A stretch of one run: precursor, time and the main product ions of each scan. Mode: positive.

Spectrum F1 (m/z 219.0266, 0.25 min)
m/z       Height
84.960    208
98.975    774
116.986   707
129.003   437
134.997   502
146.997   258
147.014   1000
158.996   212
159.014   274
159.050   391
177.007   190
177.025   204
177.061   182
190.989   165

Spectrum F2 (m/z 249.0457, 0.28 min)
m/z       Height
119.019   128
129.003   534
131.019   95
143.019   396
147.014   1000
155.019   365
159.014   258
161.030   284
171.014   130
173.030   380
177.024   191
189.024   559
221.051   100
249.046   522

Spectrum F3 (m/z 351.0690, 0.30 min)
m/z       Height
70.066    60
98.975    52
155.019   65
161.012   55
170.996   70
173.030   125
185.029   54
189.007   108
203.039   55
213.007   77
231.015   64
231.037   232
291.057   140
351.070   1000

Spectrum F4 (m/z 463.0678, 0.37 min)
m/z       Height
180.975   88
185.030   101
198.986   804
203.040   79
216.996   105
222.985   81
240.993   90
245.050   78
258.998   144
283.007   533
301.012   474
305.072   78
319.019   134
343.028   1000

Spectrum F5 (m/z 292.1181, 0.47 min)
m/z       Height
84.045    71
97.029    96
122.060   1000
123.044   80
123.068   240
130.050   72
139.039   98
140.071   80
144.102   132
171.065   229
246.135   174
260.092   293
277.095   97
292.116   758

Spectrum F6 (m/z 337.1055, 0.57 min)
m/z       Height
53.908    37
77.952    38
88.039    41
123.044   101
139.051   42
337.105   1000

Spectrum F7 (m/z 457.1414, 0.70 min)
m/z       Height
50.936    44
199.064   188
217.075   293
297.032   1000
315.042   618

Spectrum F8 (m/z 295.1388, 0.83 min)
m/z       Height
55.016    27
59.015    30
83.066    36
86.096    100
125.096   48
139.050   44
192.100   146
215.059   78
233.070   61
235.105   1000
275.901   40
295.140   910

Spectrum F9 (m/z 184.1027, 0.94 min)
m/z       Height
56.965    123
66.067    48
87.044    68
93.070    62
98.060    168
129.039   87
138.091   102
161.012   101
166.087   76
166.123   66
179.023   56
184.103   1000

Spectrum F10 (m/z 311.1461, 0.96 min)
m/z       Height
53.924    53
311.148   1000

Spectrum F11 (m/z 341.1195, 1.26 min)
m/z       Height
89.004    44
109.144   55
148.129   52
187.895   50
195.099   72
264.705   60
281.139   53
323.145   78
341.118   1000

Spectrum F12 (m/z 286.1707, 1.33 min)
m/z       Height
51.914    37
87.044    53
104.107   58
133.953   61
158.092   52
268.160   100
286.171   1000

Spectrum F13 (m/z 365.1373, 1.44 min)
m/z       Height
85.040    131
201.858   55
240.928   55
319.118   58
365.135   1000

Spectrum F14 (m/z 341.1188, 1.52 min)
m/z       Height
66.074    40
92.898    39
120.971   37
199.051   40
199.136   43
239.087   46
341.118   1000

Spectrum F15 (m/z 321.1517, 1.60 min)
m/z       Height
101.897   52
303.142   1000

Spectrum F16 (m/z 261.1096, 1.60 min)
m/z       Height
71.082    51
99.883    63
196.069   56
261.109   1000

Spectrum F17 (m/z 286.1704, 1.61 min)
m/z       Height
104.107   191
106.133   50
244.976   59
268.160   89
286.171   1000

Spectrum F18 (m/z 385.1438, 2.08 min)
m/z       Height
107.049   86
167.070   617
179.070   50
181.085   44
187.075   34
199.076   39
203.105   24
205.085   27
206.263   23
231.101   187
237.026   30
345.151   23
367.208   31
385.143   1000

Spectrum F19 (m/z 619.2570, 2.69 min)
m/z       Height
175.120   46
200.179   37
202.991   40
203.053   123
211.097   47
249.146   138
289.089   148
293.134   111
311.147   1000
331.101   65
349.111   672
411.193   44
473.200   422
619.262   662

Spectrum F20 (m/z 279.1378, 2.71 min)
m/z       Height
109.065   43
131.049   43
199.076   44
205.065   41
211.075   85
219.081   71
223.076   116
223.111   39
225.091   62
233.097   47
237.091   330
251.107   66
261.128   323
279.140   1000

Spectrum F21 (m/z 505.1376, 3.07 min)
m/z       Height
163.028   50
179.002   88
181.050   47
197.012   469
215.023   181
249.043   22
267.054   779
285.065   225
295.049   1000
311.080   43
313.060   143
459.132   41

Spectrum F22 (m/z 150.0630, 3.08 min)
m/z       Height
96.052    21
105.033   224
106.037   765
150.063   1000

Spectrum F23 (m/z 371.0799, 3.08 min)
m/z       Height
56.965    40
105.033   65
150.985   63
179.001   133
197.012   1000
212.984   67
215.023   378
220.028   34
239.000   101
265.016   126
267.054   425
283.026   217
285.064   163
371.080   354

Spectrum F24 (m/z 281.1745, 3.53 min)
m/z       Height
71.049    393
107.049   217
127.112   1000
133.065   253
135.080   193
151.112   188
155.107   555
159.080   287
177.091   518
195.102   307
211.076   506
245.154   451
263.165   378
281.177   680

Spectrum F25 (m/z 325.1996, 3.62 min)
m/z       Height
81.070    95
95.086    103
97.065    115
99.044    108
105.070   95
107.085   101
121.065   95
127.112   95
131.086   109
137.096   97
155.070   99
289.179   176
307.190   140
325.197   1000

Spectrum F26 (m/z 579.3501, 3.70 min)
m/z       Height
81.034    75
81.070    64
89.060    87
95.049    68
123.044   50
276.341   72
355.870   59
379.209   126
407.168   58
463.269   131
579.353   1000

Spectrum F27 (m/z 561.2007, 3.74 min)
m/z       Height
80.055    25
89.060    50
133.086   34
179.002   38
197.012   456
215.023   201
255.055   30
295.085   349
313.095   125
323.080   1000
341.090   92

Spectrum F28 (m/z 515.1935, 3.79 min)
m/z       Height
56.965    34
89.060    32
179.001   134
189.043   122
191.059   173
197.012   854
207.054   38
209.070   54
215.022   375
237.044   58
295.085   1000
313.096   261
399.111   159
417.121   33

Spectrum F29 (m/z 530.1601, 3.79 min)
m/z       Height
89.060    47
91.055    40
92.955    41
99.044    39
105.033   477
163.075   1000
235.005   70
253.016   126
293.046   76
311.057   185
316.003   366
414.075   101
515.734   43
530.155   44

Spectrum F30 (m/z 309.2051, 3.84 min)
m/z       Height
71.086    52
93.070    58
95.086    64
99.044    59
99.080    57
107.086   56
119.086   48
125.096   53
133.101   45
149.058   46
151.112   59
273.185   66
291.195   166
309.203   1000

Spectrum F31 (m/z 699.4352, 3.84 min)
m/z       Height
81.034    28
229.075   105
247.085   64
269.106   147
287.116   37
333.174   60
351.184   130
369.195   1000
370.198   23
387.205   370
410.222   25

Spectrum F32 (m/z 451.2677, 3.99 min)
m/z       Height
107.086   720
123.042   573
125.096   806
139.050   878
189.112   684
195.100   554
227.128   937
228.131   879
246.143   653
249.147   613
309.167   993
335.182   523
351.213   853
416.236   1000

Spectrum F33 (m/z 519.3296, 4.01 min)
m/z       Height
81.070    64
107.085   122
123.043   68
123.080   68
125.096   93
133.101   87
149.060   72
149.096   103
251.127   76
363.215   128
397.443   66
403.211   120
461.287   61
519.326   1000

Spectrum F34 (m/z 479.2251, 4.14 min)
m/z       Height
93.070    92
95.086    63
99.044    102
99.081    72
107.086   72
109.065   99
109.102   66
125.096   120
127.111   64
133.101   75
151.112   73
183.102   65
193.121   70
479.219   1000

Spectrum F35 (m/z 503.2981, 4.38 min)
m/z       Height
71.050    634
81.070    814
82.902    543
89.060    679
93.070    503
95.085    642
97.102    579
107.086   1000
109.101   583
121.101   509
125.096   801
127.112   678
149.096   634
479.523   506

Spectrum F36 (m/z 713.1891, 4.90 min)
m/z       Height
95.086    52
105.033   48
149.060   273
197.012   211
215.022   109
247.029   48
267.054   151
285.065   61
293.187   56
371.081   167
373.226   70
399.075   1000
417.086   150
430.465   48

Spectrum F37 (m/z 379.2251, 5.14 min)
m/z       Height
55.018    23
57.070    25
71.086    22
81.070    20
85.102    29
89.060    50
133.086   30
175.015   1000
193.026   299
249.088   335
305.150   73
323.163   46

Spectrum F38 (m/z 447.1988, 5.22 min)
m/z       Height
57.070    22
81.070    21
95.086    21
133.101   30
203.144   23
365.142   77
383.156   98
401.113   28
401.167   917
419.177   1000
424.183   57
437.187   166
442.192   46

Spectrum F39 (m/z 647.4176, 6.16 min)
m/z       Height
86.935    369
89.060    548
100.075   1000
121.063   370
137.846   668
258.809   428
298.918   493

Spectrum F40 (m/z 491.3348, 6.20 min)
m/z       Height
57.070    187
58.051    58
83.086    76
95.085    86
97.102    80
107.085   102
109.102   95
208.195   95
211.094   115
491.336   1000

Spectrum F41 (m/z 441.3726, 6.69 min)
m/z       Height
81.070    336
95.086    853
107.086   340
109.101   712
119.086   368
121.101   513
123.117   428
133.101   272
135.117   329
149.133   309
231.211   294
405.352   347
423.367   312
441.378   1000

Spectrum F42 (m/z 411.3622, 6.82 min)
m/z       Height
69.070    315
81.070    751
95.086    1000
107.085   308
109.101   523
121.101   340
123.117   495
133.101   335
135.117   398
137.133   917
161.132   533
191.179   323
393.355   481
411.366   780

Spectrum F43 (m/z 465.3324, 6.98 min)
m/z       Height
57.070    102
59.050    60
71.086    73
85.101    51
89.060    156
97.859    44
127.111   55
145.102   57
465.330   1000

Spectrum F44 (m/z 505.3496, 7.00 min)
m/z       Height
223.131   123
249.110   110
289.729   63
505.347   1000

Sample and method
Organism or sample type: Homo sapiens
MS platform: Q Exactive
Extract: ethanol-water (1:1)
Clinical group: Staphylococcus aureus device infection
Treatment: bacteriophage therapy with antibiotics
Time: day 16
Material: skin swab
Method: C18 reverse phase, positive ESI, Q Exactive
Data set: Bacteriophage
